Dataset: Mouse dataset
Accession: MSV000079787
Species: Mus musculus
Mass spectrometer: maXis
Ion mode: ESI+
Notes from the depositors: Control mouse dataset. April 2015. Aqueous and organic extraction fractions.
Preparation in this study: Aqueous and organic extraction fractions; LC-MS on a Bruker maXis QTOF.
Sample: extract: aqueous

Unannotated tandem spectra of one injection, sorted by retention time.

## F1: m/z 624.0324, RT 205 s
  x=393.9698 y=3
  x=475.9901 y=3
  x=477.9879 y=6
  x=540.0055 y=13
  x=558.0145 y=4
  x=622.0286 y=100
  x=624.0358 y=3

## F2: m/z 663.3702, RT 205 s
  x=110.0706 y=18
  x=129.1001 y=19
  x=195.0726 y=16
  x=198.0836 y=14
  x=240.1237 y=17
  x=280.1414 y=13
  x=298.0847 y=14
  x=337.1877 y=15
  x=451.7451 y=14
  x=502.3022 y=14
  x=521.7834 y=15
  x=534.8342 y=14
  x=578.9739 y=14
  x=587.2766 y=15
  x=602.0223 y=16
  x=606.8320 y=19
  x=622.0295 y=100
  x=648.3211 y=15
  x=649.8490 y=14
  x=649.8845 y=18
  x=654.8475 y=17
  x=663.3724 y=26

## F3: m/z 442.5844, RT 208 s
  x=110.0695 y=69
  x=120.0784 y=29
  x=122.0678 y=26
  x=129.1016 y=100
  x=140.0789 y=24
  x=143.1170 y=68
  x=144.1232 y=23
  x=167.1155 y=34
  x=171.1090 y=37
  x=174.0886 y=24
  x=183.1488 y=34
  x=212.1388 y=32
  x=254.1597 y=29
  x=277.1417 y=36
  x=294.1665 y=46
  x=295.1804 y=48
  x=332.1267 y=24
  x=374.1646 y=24
  x=396.2550 y=28
  x=408.2107 y=25
  x=416.2342 y=26
  x=439.2375 y=24

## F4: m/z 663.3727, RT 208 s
  x=129.1017 y=18
  x=167.1163 y=16
  x=168.0670 y=13
  x=171.1084 y=13
  x=173.0915 y=17
  x=183.1471 y=16
  x=199.0680 y=22
  x=223.0835 y=14
  x=226.1159 y=20
  x=323.1680 y=16
  x=331.2012 y=14
  x=409.2061 y=16
  x=477.9995 y=14
  x=574.2474 y=13
  x=580.3155 y=13
  x=598.3198 y=14
  x=622.0272 y=100
  x=633.2795 y=18
  x=633.6501 y=13
  x=655.3654 y=15
  x=661.3882 y=17
  x=663.3702 y=67

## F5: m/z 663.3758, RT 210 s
  x=110.0672 y=30
  x=129.1055 y=33
  x=153.0633 y=20
  x=162.8067 y=21
  x=187.1076 y=23
  x=199.0637 y=24
  x=202.0839 y=23
  x=205.0627 y=23
  x=211.1474 y=24
  x=213.1203 y=26
  x=372.1882 y=20
  x=426.7009 y=18
  x=464.2070 y=21
  x=464.7518 y=20
  x=538.2514 y=22
  x=563.5102 y=19
  x=569.5452 y=19
  x=581.2356 y=23
  x=585.3101 y=22
  x=622.0271 y=100
  x=654.8619 y=27
  x=663.3719 y=35

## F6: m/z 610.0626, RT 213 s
  x=112.0364 y=22
  x=129.1006 y=71
  x=130.0517 y=20
  x=143.1172 y=24
  x=181.0957 y=20
  x=185.0906 y=19
  x=187.0717 y=39
  x=189.0849 y=38
  x=199.0710 y=35
  x=201.1190 y=25
  x=203.1030 y=20
  x=215.1030 y=21
  x=217.0764 y=25
  x=227.0648 y=100
  x=239.1503 y=20
  x=240.1323 y=27
  x=245.0784 y=38
  x=258.1094 y=29
  x=304.1213 y=21
  x=316.1114 y=22
  x=386.2346 y=26
  x=503.3090 y=28

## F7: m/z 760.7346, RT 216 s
  x=129.1018 y=100
  x=147.1143 y=18
  x=209.0866 y=11
  x=213.0862 y=31
  x=226.1181 y=44
  x=227.0645 y=12
  x=227.1213 y=10
  x=240.1338 y=22
  x=242.1852 y=13
  x=244.1273 y=30
  x=258.1779 y=11
  x=275.2108 y=11
  x=313.1537 y=10
  x=337.1519 y=12
  x=344.1330 y=13
  x=355.1588 y=10
  x=373.1724 y=13
  x=388.2900 y=10
  x=415.1672 y=24
  x=516.3842 y=13
  x=544.2095 y=14
  x=760.7402 y=67

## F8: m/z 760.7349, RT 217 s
  x=129.1012 y=100
  x=130.1056 y=14
  x=131.0924 y=11
  x=213.0856 y=24
  x=219.0827 y=11
  x=226.1193 y=28
  x=240.1374 y=15
  x=242.1864 y=14
  x=243.1380 y=12
  x=244.1275 y=38
  x=275.2028 y=14
  x=344.1267 y=13
  x=391.1874 y=10
  x=415.1576 y=14
  x=497.2986 y=12
  x=544.2101 y=14
  x=545.2207 y=11
  x=604.4225 y=9
  x=657.2842 y=9
  x=717.3464 y=11
  x=754.3983 y=9
  x=760.7322 y=53

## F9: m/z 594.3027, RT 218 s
  x=102.0528 y=20
  x=120.0814 y=21
  x=129.1013 y=100
  x=189.0861 y=23
  x=199.1076 y=44
  x=200.1037 y=14
  x=207.1144 y=23
  x=209.0958 y=18
  x=213.0848 y=25
  x=215.1293 y=13
  x=226.1157 y=34
  x=227.1041 y=40
  x=230.1114 y=23
  x=240.1300 y=15
  x=244.1280 y=38
  x=313.1346 y=12
  x=318.1040 y=14
  x=327.1750 y=21
  x=341.1786 y=19
  x=391.1876 y=16
  x=486.2545 y=24
  x=486.7659 y=25

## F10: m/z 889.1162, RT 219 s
  x=129.1033 y=15
  x=171.1080 y=13
  x=187.0688 y=21
  x=217.0818 y=15
  x=227.0644 y=35
  x=227.1031 y=14
  x=228.0717 y=12
  x=240.1346 y=13
  x=245.0747 y=15
  x=258.1064 y=12
  x=288.1198 y=40
  x=298.0975 y=13
  x=316.1126 y=100
  x=317.1150 y=14
  x=357.2206 y=11
  x=369.1343 y=12
  x=387.1479 y=58
  x=388.1535 y=21
  x=486.2193 y=27
  x=520.1738 y=11
  x=690.2960 y=11
  x=889.1146 y=28

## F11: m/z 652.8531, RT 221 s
  x=129.1012 y=61
  x=141.0989 y=43
  x=144.0637 y=35
  x=157.1010 y=50
  x=167.0793 y=52
  x=169.0966 y=82
  x=169.1317 y=100
  x=175.1170 y=37
  x=184.1031 y=35
  x=185.0898 y=89
  x=189.0873 y=33
  x=195.0699 y=32
  x=197.1275 y=87
  x=199.1068 y=36
  x=212.1415 y=31
  x=227.1025 y=47
  x=240.1337 y=72
  x=369.1774 y=38
  x=372.1251 y=32
  x=383.2356 y=33
  x=573.8361 y=47
  x=614.3248 y=42

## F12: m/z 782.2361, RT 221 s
  x=129.1011 y=100
  x=183.1480 y=13
  x=184.1107 y=9
  x=187.1445 y=8
  x=198.1255 y=8
  x=201.0877 y=13
  x=203.0815 y=7
  x=213.0878 y=17
  x=215.1399 y=10
  x=216.1320 y=8
  x=226.1187 y=22
  x=240.0993 y=11
  x=240.1334 y=22
  x=244.1288 y=11
  x=313.1822 y=8
  x=325.1747 y=8
  x=344.1346 y=8
  x=415.1646 y=8
  x=424.2253 y=8
  x=442.2254 y=8
  x=694.3576 y=15
  x=694.8599 y=10

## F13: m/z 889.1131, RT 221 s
  x=129.1015 y=27
  x=147.0777 y=20
  x=155.0831 y=16
  x=171.1488 y=18
  x=201.0818 y=20
  x=216.1407 y=22
  x=226.1255 y=27
  x=227.0671 y=44
  x=245.0725 y=36
  x=288.1181 y=27
  x=296.1600 y=16
  x=316.1119 y=100
  x=317.1150 y=25
  x=326.1390 y=17
  x=387.1519 y=58
  x=388.1479 y=20
  x=450.5107 y=19
  x=486.2309 y=21
  x=622.6069 y=18
  x=661.2989 y=18
  x=731.3506 y=18
  x=827.4036 y=17

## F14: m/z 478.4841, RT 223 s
  x=102.0553 y=39
  x=110.0694 y=23
  x=120.0775 y=20
  x=129.0653 y=22
  x=129.1018 y=100
  x=147.1116 y=20
  x=159.1127 y=18
  x=171.1151 y=20
  x=201.1211 y=19
  x=209.0933 y=33
  x=213.0902 y=26
  x=215.1324 y=37
  x=219.0782 y=19
  x=226.1192 y=35
  x=234.1436 y=18
  x=240.1330 y=17
  x=244.1341 y=18
  x=265.1105 y=18
  x=295.1436 y=22
  x=355.1572 y=18
  x=363.1357 y=20
  x=373.1817 y=17

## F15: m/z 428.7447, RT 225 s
  x=102.0548 y=11
  x=113.0755 y=13
  x=120.0793 y=29
  x=129.1015 y=100
  x=136.0741 y=24
  x=141.0649 y=13
  x=159.0759 y=14
  x=167.0830 y=12
  x=170.1161 y=14
  x=184.1037 y=15
  x=187.0695 y=14
  x=197.1261 y=11
  x=200.1399 y=12
  x=207.1113 y=15
  x=209.0900 y=14
  x=213.0856 y=11
  x=226.1184 y=40
  x=235.1133 y=12
  x=257.1977 y=16
  x=275.2105 y=11
  x=297.1574 y=15
  x=375.2202 y=11

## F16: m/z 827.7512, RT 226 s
  x=129.1013 y=100
  x=130.1038 y=11
  x=159.0748 y=9
  x=183.1485 y=11
  x=185.0898 y=11
  x=187.0721 y=12
  x=209.0894 y=9
  x=213.0870 y=15
  x=216.1336 y=8
  x=217.0815 y=10
  x=226.1177 y=26
  x=240.0940 y=8
  x=240.1326 y=27
  x=243.1379 y=7
  x=244.1294 y=18
  x=313.1873 y=12
  x=344.1248 y=15
  x=368.1913 y=9
  x=543.2775 y=7
  x=544.2072 y=7
  x=773.6440 y=7
  x=773.8990 y=7

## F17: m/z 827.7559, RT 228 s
  x=129.1015 y=100
  x=130.1061 y=21
  x=183.1475 y=20
  x=187.0697 y=12
  x=195.0776 y=12
  x=211.1442 y=13
  x=212.0997 y=12
  x=213.0858 y=29
  x=216.1369 y=11
  x=217.0805 y=20
  x=219.0830 y=11
  x=226.1183 y=39
  x=240.1351 y=19
  x=244.1273 y=26
  x=309.1549 y=11
  x=313.1891 y=21
  x=344.1287 y=13
  x=355.1605 y=16
  x=415.1533 y=16
  x=442.2276 y=15
  x=543.2715 y=11
  x=585.2584 y=18

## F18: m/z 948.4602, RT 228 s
  x=133.0591 y=14
  x=187.0719 y=7
  x=217.0817 y=7
  x=227.0656 y=42
  x=228.0664 y=7
  x=240.1364 y=8
  x=245.0762 y=33
  x=258.1083 y=10
  x=286.1025 y=7
  x=288.1174 y=27
  x=301.1500 y=20
  x=316.1139 y=100
  x=317.1166 y=15
  x=369.1379 y=7
  x=373.1323 y=7
  x=387.1500 y=80
  x=388.1521 y=15
  x=486.2177 y=12
  x=700.3318 y=9
  x=814.3780 y=8
  x=943.4314 y=8
  x=948.4597 y=17

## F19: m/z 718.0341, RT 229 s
  x=129.0692 y=19
  x=129.1018 y=100
  x=130.1037 y=30
  x=185.0921 y=24
  x=189.0893 y=18
  x=195.1089 y=20
  x=213.0860 y=38
  x=215.1427 y=19
  x=226.1198 y=50
  x=244.1276 y=42
  x=286.1326 y=17
  x=313.1622 y=20
  x=359.1567 y=20
  x=408.1882 y=18
  x=457.2079 y=17
  x=478.2410 y=19
  x=512.2219 y=17
  x=521.2335 y=18
  x=585.2551 y=18
  x=640.2904 y=17
  x=716.2911 y=24
  x=718.0373 y=33

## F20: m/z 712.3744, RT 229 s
  x=106.0471 y=14
  x=129.1018 y=100
  x=183.1470 y=13
  x=184.1075 y=12
  x=185.0921 y=24
  x=187.0675 y=15
  x=187.1436 y=12
  x=198.1234 y=14
  x=199.1094 y=15
  x=208.1083 y=16
  x=213.0852 y=28
  x=215.1377 y=14
  x=216.1294 y=16
  x=217.0814 y=18
  x=226.1159 y=36
  x=230.1111 y=13
  x=240.1344 y=21
  x=244.1283 y=22
  x=323.1672 y=12
  x=337.1535 y=12
  x=344.1246 y=13
  x=442.2244 y=14

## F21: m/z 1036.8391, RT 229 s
  x=102.0564 y=12
  x=129.1024 y=16
  x=187.0706 y=17
  x=201.0857 y=28
  x=219.0979 y=13
  x=227.0664 y=68
  x=241.0808 y=13
  x=245.0763 y=27
  x=258.1034 y=12
  x=280.1058 y=13
  x=288.1168 y=27
  x=312.1136 y=12
  x=316.1134 y=90
  x=317.1234 y=17
  x=329.1412 y=24
  x=347.1538 y=22
  x=355.1229 y=15
  x=387.1511 y=100
  x=388.1531 y=12
  x=486.2198 y=13
  x=629.2451 y=11
  x=703.3091 y=11

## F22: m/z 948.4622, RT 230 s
  x=133.0615 y=6
  x=143.1182 y=5
  x=187.0698 y=5
  x=217.0804 y=6
  x=227.0660 y=37
  x=245.0760 y=27
  x=246.0797 y=5
  x=258.1089 y=10
  x=288.1190 y=29
  x=298.1025 y=5
  x=301.1492 y=13
  x=316.1136 y=100
  x=317.1165 y=21
  x=369.1402 y=7
  x=387.1499 y=74
  x=388.1537 y=12
  x=486.2224 y=12
  x=502.1753 y=5
  x=814.3792 y=6
  x=943.4240 y=7
  x=944.4163 y=5
  x=948.4731 y=14

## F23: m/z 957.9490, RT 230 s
  x=130.0462 y=9
  x=133.0602 y=9
  x=187.0628 y=10
  x=201.1225 y=16
  x=227.0661 y=38
  x=230.1489 y=9
  x=245.0752 y=19
  x=286.1016 y=12
  x=288.1186 y=23
  x=289.1115 y=10
  x=301.1516 y=13
  x=316.1139 y=100
  x=317.1219 y=15
  x=387.1500 y=49
  x=443.2429 y=10
  x=486.2139 y=16
  x=613.2765 y=8
  x=645.2202 y=9
  x=814.3717 y=10
  x=953.9537 y=14
  x=954.4333 y=9
  x=955.2015 y=9

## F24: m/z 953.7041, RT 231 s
  x=179.0331 y=15
  x=215.1391 y=18
  x=227.0632 y=45
  x=245.0799 y=18
  x=288.1129 y=36
  x=289.1263 y=14
  x=298.1463 y=17
  x=300.1109 y=18
  x=316.1116 y=100
  x=317.1173 y=22
  x=319.1361 y=15
  x=369.1395 y=15
  x=387.1518 y=67
  x=388.1572 y=28
  x=426.5077 y=14
  x=500.2302 y=14
  x=777.3434 y=15
  x=847.4401 y=16
  x=864.4048 y=17
  x=949.1863 y=16
  x=949.7070 y=19
  x=953.7037 y=19

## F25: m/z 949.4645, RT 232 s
  x=129.1015 y=9
  x=133.0598 y=6
  x=199.0710 y=5
  x=215.1017 y=6
  x=217.0812 y=7
  x=227.0660 y=29
  x=228.0697 y=6
  x=245.0767 y=26
  x=258.1075 y=7
  x=286.1029 y=6
  x=288.1176 y=22
  x=298.0992 y=5
  x=301.1498 y=15
  x=316.1130 y=100
  x=317.1154 y=13
  x=318.1194 y=5
  x=369.1388 y=7
  x=372.1848 y=6
  x=387.1504 y=66
  x=388.1534 y=13
  x=486.2199 y=10
  x=814.3782 y=7

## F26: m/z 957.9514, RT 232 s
  x=130.0505 y=16
  x=187.0759 y=14
  x=227.0658 y=31
  x=229.1677 y=13
  x=245.0743 y=24
  x=288.1191 y=17
  x=301.1498 y=15
  x=316.1125 y=100
  x=317.1209 y=16
  x=369.1418 y=19
  x=387.1513 y=80
  x=387.2141 y=20
  x=602.1979 y=13
  x=684.3168 y=16
  x=799.3931 y=16
  x=857.9180 y=19
  x=883.8831 y=22
  x=903.8997 y=13
  x=950.2348 y=13
  x=951.5850 y=19
  x=954.9457 y=13
  x=957.9623 y=17

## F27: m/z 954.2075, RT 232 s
  x=129.0991 y=24
  x=130.0494 y=26
  x=133.0587 y=24
  x=159.0833 y=23
  x=215.1385 y=21
  x=227.0630 y=40
  x=228.0680 y=24
  x=245.0724 y=44
  x=258.1120 y=20
  x=286.0987 y=30
  x=288.1215 y=47
  x=289.1230 y=19
  x=316.1117 y=69
  x=317.1226 y=34
  x=340.1858 y=21
  x=387.1489 y=100
  x=388.1531 y=29
  x=486.2085 y=21
  x=486.2542 y=23
  x=744.3087 y=26
  x=894.4585 y=18
  x=930.6860 y=17

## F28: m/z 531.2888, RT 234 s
  x=104.0516 y=85
  x=172.1126 y=31
  x=173.1244 y=27
  x=201.1186 y=25
  x=215.1340 y=19
  x=217.1001 y=23
  x=217.1364 y=43
  x=245.0944 y=100
  x=258.1420 y=29
  x=284.1287 y=33
  x=286.1852 y=34
  x=302.1439 y=20
  x=319.1715 y=24
  x=326.1676 y=20
  x=343.2100 y=35
  x=352.7035 y=33
  x=358.1793 y=23
  x=409.2517 y=21
  x=430.2397 y=19
  x=447.2694 y=24
  x=489.2697 y=24
  x=531.2912 y=30

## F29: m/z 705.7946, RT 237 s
  x=120.0794 y=30
  x=129.1016 y=100
  x=159.0760 y=27
  x=185.0902 y=19
  x=187.0717 y=18
  x=187.1427 y=24
  x=200.1391 y=18
  x=207.1116 y=37
  x=212.1366 y=18
  x=213.0850 y=31
  x=215.1352 y=30
  x=226.1188 y=37
  x=240.1326 y=24
  x=244.1306 y=23
  x=296.1617 y=20
  x=311.1699 y=18
  x=324.1544 y=21
  x=341.1800 y=17
  x=457.2630 y=20
  x=530.1907 y=18
  x=569.2512 y=33
  x=644.0042 y=20

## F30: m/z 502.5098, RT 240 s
  x=101.1068 y=15
  x=104.0504 y=21
  x=120.0794 y=37
  x=129.0999 y=100
  x=141.0633 y=18
  x=147.1105 y=13
  x=159.0806 y=24
  x=181.0920 y=13
  x=185.0909 y=33
  x=197.1275 y=13
  x=199.1030 y=13
  x=207.1150 y=13
  x=209.0914 y=24
  x=213.0876 y=23
  x=215.1375 y=21
  x=226.1167 y=32
  x=244.1298 y=29
  x=245.1259 y=14
  x=315.1636 y=14
  x=343.2170 y=14
  x=407.0869 y=13
  x=482.1854 y=14

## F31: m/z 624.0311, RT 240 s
  x=393.9697 y=3
  x=477.9881 y=5
  x=540.0051 y=13
  x=558.0157 y=4
  x=622.0287 y=100

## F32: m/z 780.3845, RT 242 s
  x=120.0805 y=20
  x=129.0998 y=23
  x=187.1056 y=18
  x=189.0862 y=48
  x=199.1053 y=47
  x=200.1082 y=19
  x=217.0808 y=26
  x=227.1019 y=100
  x=228.1017 y=34
  x=326.1638 y=53
  x=341.1430 y=26
  x=415.1901 y=20
  x=542.2518 y=24
  x=569.2844 y=18
  x=578.2847 y=37
  x=578.7960 y=24
  x=616.3002 y=23
  x=634.8288 y=18
  x=672.3585 y=65
  x=672.8500 y=77
  x=673.3519 y=36
  x=772.3936 y=70

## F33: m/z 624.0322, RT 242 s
  x=393.9672 y=4
  x=455.9862 y=3
  x=477.9866 y=6
  x=540.0057 y=13
  x=558.0164 y=5
  x=622.0290 y=100

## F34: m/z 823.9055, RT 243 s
  x=102.0526 y=42
  x=129.1020 y=68
  x=157.0592 y=42
  x=175.0686 y=36
  x=189.1183 y=28
  x=199.0698 y=33
  x=199.1053 y=60
  x=200.1102 y=30
  x=201.1243 y=44
  x=227.1019 y=100
  x=244.1273 y=26
  x=286.1027 y=56
  x=326.1694 y=54
  x=530.2031 y=25
  x=569.2865 y=34
  x=616.2930 y=29
  x=629.2814 y=30
  x=672.3458 y=60
  x=672.8502 y=48
  x=673.3525 y=33
  x=772.3993 y=51
  x=823.9091 y=49

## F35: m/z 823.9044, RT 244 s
  x=129.1007 y=78
  x=199.1074 y=60
  x=201.1180 y=32
  x=213.0872 y=28
  x=226.1175 y=29
  x=227.1017 y=100
  x=244.1269 y=54
  x=286.1028 y=48
  x=304.1155 y=40
  x=326.1704 y=32
  x=327.1776 y=26
  x=338.1389 y=31
  x=473.2452 y=29
  x=530.1922 y=33
  x=584.2783 y=28
  x=601.2839 y=31
  x=616.2913 y=32
  x=629.2824 y=51
  x=672.3507 y=39
  x=672.8467 y=47
  x=673.3491 y=30
  x=772.3979 y=47

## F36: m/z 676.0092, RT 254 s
  x=129.1027 y=100
  x=178.1291 y=35
  x=185.0977 y=27
  x=211.1405 y=43
  x=213.0866 y=27
  x=223.1553 y=94
  x=224.1573 y=50
  x=233.1492 y=52
  x=235.1124 y=26
  x=241.1375 y=29
  x=251.1473 y=52
  x=326.1700 y=46
  x=408.1664 y=25
  x=414.2155 y=46
  x=454.2331 y=29
  x=529.2360 y=90
  x=579.8108 y=25
  x=620.8186 y=25
  x=626.3083 y=28
  x=627.8123 y=28
  x=634.8122 y=39
  x=635.8176 y=25

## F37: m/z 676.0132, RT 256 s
  x=110.0706 y=84
  x=129.1016 y=38
  x=132.0983 y=52
  x=155.0812 y=48
  x=173.0914 y=32
  x=178.1318 y=35
  x=187.1436 y=27
  x=201.0864 y=28
  x=223.1540 y=76
  x=233.1494 y=63
  x=251.1478 y=100
  x=326.1688 y=62
  x=339.2276 y=26
  x=414.2116 y=28
  x=454.2307 y=24
  x=529.2408 y=88
  x=530.2426 y=25
  x=617.3334 y=31
  x=631.9681 y=31
  x=632.9942 y=26
  x=634.8085 y=29
  x=635.3178 y=35

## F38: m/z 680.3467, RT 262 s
  x=110.0677 y=28
  x=129.1019 y=100
  x=130.1094 y=19
  x=136.0741 y=19
  x=143.0801 y=20
  x=155.0771 y=25
  x=161.0895 y=21
  x=173.1298 y=17
  x=201.0798 y=17
  x=213.0851 y=44
  x=214.0883 y=18
  x=216.1365 y=23
  x=226.1176 y=30
  x=240.1349 y=22
  x=281.1162 y=19
  x=312.1549 y=20
  x=369.1564 y=19
  x=373.1814 y=17
  x=427.1881 y=16
  x=536.2574 y=18
  x=544.2122 y=18
  x=622.0269 y=82

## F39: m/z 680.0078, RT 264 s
  x=129.0618 y=14
  x=129.1015 y=45
  x=136.0716 y=15
  x=139.0861 y=13
  x=143.1193 y=23
  x=169.0965 y=23
  x=185.0890 y=16
  x=198.1211 y=14
  x=201.1260 y=23
  x=213.0856 y=15
  x=216.1346 y=14
  x=226.1205 y=27
  x=244.1349 y=18
  x=325.2197 y=15
  x=344.1239 y=17
  x=355.1523 y=14
  x=361.2437 y=18
  x=369.1991 y=15
  x=549.9321 y=14
  x=567.2346 y=15
  x=621.3415 y=15
  x=622.0260 y=100

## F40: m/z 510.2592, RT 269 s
  x=96.0804 y=18
  x=120.0814 y=34
  x=129.1013 y=100
  x=183.1155 y=21
  x=183.1532 y=21
  x=187.1061 y=20
  x=198.1208 y=21
  x=201.1247 y=27
  x=205.0997 y=17
  x=211.1202 y=17
  x=213.0834 y=36
  x=215.1361 y=22
  x=227.1172 y=26
  x=238.0006 y=18
  x=281.0648 y=22
  x=322.1332 y=17
  x=331.9695 y=18
  x=344.1225 y=19
  x=352.1495 y=20
  x=359.8285 y=17
  x=460.4285 y=18
  x=501.9186 y=17

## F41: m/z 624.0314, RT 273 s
  x=393.9704 y=3
  x=475.9936 y=3
  x=477.9887 y=5
  x=540.0049 y=12
  x=558.0155 y=4
  x=622.0282 y=100
  x=624.0335 y=3

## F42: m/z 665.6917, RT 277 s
  x=110.0719 y=18
  x=129.1020 y=52
  x=130.1048 y=12
  x=147.1119 y=11
  x=157.0974 y=12
  x=160.0933 y=15
  x=166.0588 y=13
  x=172.1085 y=13
  x=186.1216 y=13
  x=187.1043 y=16
  x=191.1016 y=11
  x=197.1316 y=11
  x=219.0853 y=12
  x=223.1539 y=12
  x=224.1164 y=12
  x=229.1498 y=11
  x=237.1269 y=25
  x=283.1766 y=12
  x=350.2312 y=11
  x=622.0264 y=100
  x=622.6620 y=11
  x=623.0269 y=22

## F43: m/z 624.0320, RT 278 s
  x=393.9707 y=3
  x=475.9941 y=3
  x=477.9893 y=5
  x=540.0063 y=16
  x=558.0145 y=4
  x=622.0290 y=100
  x=624.0322 y=3

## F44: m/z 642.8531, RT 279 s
  x=110.0690 y=80
  x=129.1013 y=100
  x=130.1062 y=53
  x=136.0721 y=53
  x=141.1014 y=51
  x=217.0813 y=59
  x=230.0739 y=47
  x=235.1030 y=49
  x=245.0774 y=56
  x=282.1437 y=55
  x=328.1192 y=51
  x=357.1697 y=48
  x=358.1444 y=47
  x=389.2024 y=48
  x=471.2137 y=65
  x=526.2517 y=51
  x=584.3189 y=60
  x=592.8359 y=49
  x=610.3231 y=60
  x=610.6083 y=47
  x=622.0264 y=64
  x=638.3204 y=64

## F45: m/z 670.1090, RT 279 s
  x=129.1010 y=59
  x=130.1062 y=18
  x=136.0728 y=23
  x=143.0793 y=29
  x=155.1148 y=17
  x=183.1473 y=23
  x=213.1174 y=17
  x=227.1037 y=18
  x=229.1325 y=22
  x=240.1332 y=22
  x=256.1642 y=15
  x=266.1534 y=18
  x=270.1757 y=15
  x=349.2090 y=16
  x=385.2307 y=27
  x=432.7161 y=15
  x=454.2784 y=16
  x=488.2710 y=23
  x=525.3023 y=23
  x=609.3600 y=16
  x=622.0284 y=100
  x=623.0298 y=20

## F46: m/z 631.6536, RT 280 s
  x=102.0535 y=29
  x=110.0687 y=20
  x=120.0791 y=42
  x=129.1017 y=100
  x=155.1182 y=21
  x=187.0698 y=23
  x=200.1350 y=22
  x=207.1116 y=30
  x=209.0963 y=27
  x=213.0854 y=26
  x=226.1191 y=48
  x=227.1010 y=23
  x=228.1650 y=22
  x=244.1279 y=37
  x=288.1256 y=21
  x=315.1658 y=20
  x=345.2477 y=25
  x=472.2277 y=21
  x=478.2225 y=28
  x=531.1987 y=20
  x=549.2682 y=31
  x=569.2563 y=25

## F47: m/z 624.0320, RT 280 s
  x=393.9716 y=3
  x=477.9899 y=4
  x=540.0066 y=14
  x=558.0143 y=4
  x=622.0294 y=100

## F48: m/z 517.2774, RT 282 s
  x=110.0696 y=42
  x=129.1002 y=47
  x=132.0789 y=47
  x=143.1169 y=19
  x=159.0898 y=100
  x=160.0894 y=16
  x=166.0608 y=25
  x=170.0587 y=43
  x=171.0654 y=15
  x=186.1226 y=46
  x=204.0976 y=18
  x=209.1385 y=24
  x=214.1115 y=16
  x=220.1043 y=18
  x=227.0902 y=15
  x=229.1138 y=21
  x=237.1331 y=45
  x=285.1934 y=15
  x=329.1733 y=15
  x=329.6709 y=17
  x=350.2130 y=15
  x=373.2054 y=18

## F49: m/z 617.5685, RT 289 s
  x=110.0707 y=42
  x=129.1015 y=99
  x=136.0761 y=33
  x=159.0892 y=78
  x=166.0598 y=29
  x=170.0564 y=20
  x=220.1093 y=40
  x=237.1342 y=100
  x=238.1313 y=19
  x=350.2142 y=41
  x=393.9732 y=29
  x=413.9771 y=24
  x=414.9711 y=24
  x=415.9713 y=41
  x=455.9828 y=35
  x=475.9967 y=29
  x=495.9958 y=21
  x=540.0036 y=79
  x=558.0178 y=42
  x=562.7875 y=20
  x=566.3293 y=20
  x=594.8313 y=22

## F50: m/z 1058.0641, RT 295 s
  x=110.0700 y=56
  x=129.1021 y=100
  x=159.0752 y=65
  x=186.0872 y=53
  x=186.1262 y=42
  x=187.1396 y=38
  x=197.1300 y=43
  x=225.1004 y=38
  x=274.1169 y=40
  x=706.8743 y=43
  x=707.3491 y=45
  x=731.3652 y=49
  x=731.6137 y=43
  x=749.3868 y=43
  x=756.1309 y=95
  x=756.3942 y=89
  x=756.6280 y=53
  x=780.6451 y=67
  x=780.9053 y=65
  x=781.1547 y=81
  x=781.4082 y=68
  x=781.6469 y=45

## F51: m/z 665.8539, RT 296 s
  x=120.0768 y=30
  x=129.1012 y=48
  x=142.0847 y=17
  x=144.0781 y=20
  x=171.1150 y=21
  x=195.0825 y=16
  x=201.1241 y=28
  x=209.0433 y=16
  x=213.0848 y=26
  x=227.0991 y=19
  x=229.1169 y=26
  x=241.0777 y=21
  x=252.1472 y=15
  x=270.1031 y=16
  x=310.1342 y=15
  x=316.1717 y=19
  x=344.2025 y=16
  x=360.2098 y=19
  x=524.3323 y=17
  x=622.0275 y=100
  x=654.3318 y=20
  x=656.3652 y=16

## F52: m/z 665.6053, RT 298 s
  x=110.0690 y=19
  x=120.0784 y=20
  x=129.0998 y=37
  x=136.0703 y=27
  x=199.1337 y=16
  x=199.1832 y=17
  x=201.1234 y=21
  x=213.0840 y=20
  x=215.1344 y=17
  x=229.1180 y=34
  x=231.1237 y=22
  x=264.1474 y=19
  x=297.1952 y=17
  x=312.1582 y=23
  x=326.1795 y=19
  x=457.1931 y=28
  x=475.9972 y=17
  x=482.2384 y=21
  x=513.9439 y=17
  x=622.0256 y=100
  x=623.0411 y=28
  x=662.3523 y=18

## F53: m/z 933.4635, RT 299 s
  x=110.0706 y=40
  x=129.1008 y=100
  x=143.1160 y=33
  x=147.0747 y=51
  x=162.0880 y=30
  x=169.0575 y=29
  x=173.1250 y=35
  x=186.1231 y=58
  x=195.0804 y=44
  x=197.1245 y=30
  x=257.1642 y=32
  x=260.1351 y=32
  x=556.2857 y=32
  x=608.3129 y=45
  x=707.3494 y=34
  x=709.8375 y=31
  x=732.1340 y=30
  x=756.4068 y=29
  x=756.6381 y=34
  x=781.6482 y=33
  x=796.4009 y=29
  x=887.7116 y=30

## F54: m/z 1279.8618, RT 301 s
  x=129.0997 y=36
  x=136.0769 y=29
  x=159.0912 y=40
  x=183.1477 y=28
  x=201.0859 y=41
  x=226.1183 y=31
  x=229.1566 y=51
  x=254.1135 y=43
  x=272.1238 y=60
  x=274.1042 y=85
  x=369.1401 y=27
  x=387.1479 y=100
  x=388.1540 y=27
  x=517.2084 y=26
  x=545.2307 y=25
  x=573.2313 y=61
  x=630.2474 y=57
  x=631.2628 y=25
  x=793.3193 y=27
  x=954.1727 y=26
  x=954.8156 y=35
  x=1279.8625 y=43

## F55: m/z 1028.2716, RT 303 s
  x=110.0715 y=24
  x=129.1012 y=41
  x=130.0623 y=26
  x=159.0886 y=37
  x=216.1349 y=23
  x=229.1561 y=100
  x=254.1118 y=24
  x=255.1108 y=24
  x=274.1001 y=35
  x=282.1717 y=22
  x=326.1731 y=45
  x=357.2484 y=23
  x=387.1479 y=22
  x=396.2163 y=24
  x=402.1845 y=24
  x=499.2203 y=23
  x=541.3344 y=28
  x=630.2509 y=32
  x=656.3338 y=26
  x=707.3358 y=30
  x=983.0190 y=36
  x=983.5226 y=35

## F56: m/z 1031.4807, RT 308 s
  x=129.1042 y=33
  x=159.0884 y=43
  x=183.1463 y=39
  x=226.1189 y=26
  x=229.1564 y=33
  x=243.1006 y=35
  x=243.1709 y=100
  x=274.1055 y=57
  x=326.1722 y=32
  x=387.1519 y=75
  x=396.2193 y=27
  x=444.1628 y=28
  x=487.2756 y=25
  x=535.2752 y=41
  x=545.2329 y=32
  x=573.2265 y=31
  x=630.2526 y=49
  x=763.3856 y=36
  x=793.2972 y=25
  x=897.4069 y=29
  x=926.9748 y=26
  x=973.5184 y=30

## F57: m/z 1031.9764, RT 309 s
  x=129.1005 y=70
  x=136.0754 y=52
  x=159.0936 y=48
  x=183.1479 y=49
  x=201.0853 y=53
  x=226.1176 y=67
  x=228.1416 y=24
  x=229.1531 y=28
  x=243.1708 y=55
  x=244.1743 y=36
  x=254.1141 y=45
  x=272.1248 y=29
  x=274.0995 y=100
  x=286.1258 y=27
  x=326.1691 y=70
  x=387.1476 y=84
  x=388.1523 y=33
  x=407.1808 y=37
  x=487.2745 y=32
  x=535.2747 y=61
  x=573.2274 y=44
  x=630.2491 y=47

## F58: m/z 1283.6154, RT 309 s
  x=159.0899 y=50
  x=183.0712 y=28
  x=201.0845 y=36
  x=243.1679 y=100
  x=272.1202 y=25
  x=274.1037 y=62
  x=282.1845 y=20
  x=374.2126 y=23
  x=387.1504 y=99
  x=388.1485 y=23
  x=427.1616 y=23
  x=573.2320 y=35
  x=630.2484 y=76
  x=827.9480 y=28
  x=878.4425 y=22
  x=958.7883 y=21
  x=959.1202 y=25
  x=959.8162 y=22
  x=990.9947 y=30
  x=1049.2211 y=20
  x=1218.7059 y=20
  x=1283.6182 y=21

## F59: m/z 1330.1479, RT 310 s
  x=136.0744 y=29
  x=159.0887 y=52
  x=183.1450 y=29
  x=204.0826 y=27
  x=211.1435 y=31
  x=226.1191 y=32
  x=254.1141 y=44
  x=256.0974 y=31
  x=272.1239 y=56
  x=274.1036 y=100
  x=387.1500 y=83
  x=388.1544 y=48
  x=396.2200 y=39
  x=429.2672 y=60
  x=573.2259 y=50
  x=630.2518 y=64
  x=1020.8561 y=48
  x=1021.1804 y=34
  x=1022.1960 y=36
  x=1246.9785 y=31
  x=1262.1179 y=33
  x=1330.1425 y=72

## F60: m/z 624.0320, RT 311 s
  x=393.9690 y=4
  x=477.9883 y=6
  x=540.0054 y=11
  x=558.0162 y=4
  x=622.0291 y=100
  x=624.0346 y=3
